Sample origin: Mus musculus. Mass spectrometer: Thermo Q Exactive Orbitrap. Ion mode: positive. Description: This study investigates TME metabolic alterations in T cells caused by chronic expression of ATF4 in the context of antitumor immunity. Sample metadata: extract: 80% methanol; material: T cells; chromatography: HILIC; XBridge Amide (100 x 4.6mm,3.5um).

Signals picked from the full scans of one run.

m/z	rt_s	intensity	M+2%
75.0634	1228	3.9e4	-
146.1841	1228	3.1e4	-
254.1594	1228	2.6e4	-
132.0769	1228	2.4e4	-
192.1592	1230	2.8e4	-
246.1331	1230	1.8e4	-
188.0915	1233	6.2e4	-
139.0864	1235	3.2e5	-
128.1069	1235	5.5e4	-
190.1434	1235	4.4e4	-
70.0652	1237	1.6e5	-
76.0756	1237	1.5e5	-
213.1230	1237	1.1e5	-
169.0969	1237	9.2e4	-
137.0708	1237	8.0e4	-
157.0969	1237	6.0e4	-
112.0756	1237	3.6e4	-
168.1016	1237	2.0e4	-
203.1023	1237	1.7e4	-
156.1130	1237	1.6e4	-
197.1282	1238	2.6e5	-
183.1125	1238	1.3e5	-
186.1485	1238	6.3e4	-
181.0969	1238	5.8e4	-
156.1017	1238	5.0e4	-
174.0759	1238	4.7e4	-
133.0989	1238	4.3e4	-
213.1593	1238	4.2e4	-
154.1223	1238	3.4e4	-
146.0751	1238	2.2e4	-
193.0969	1238	1.9e4	-
212.1278	1238	1.8e4	-
146.0870	1242	2.1e4	-
201.1230	1244	2.5e4	-
185.1169	1244	2.1e4	-
131.0854	1245	2.3e4	-
103.0501	1245	1.9e4	-
110.0964	1245	1.6e4	-
158.0809	1247	6.8e4	-
118.0819	1247	3.1e4	-
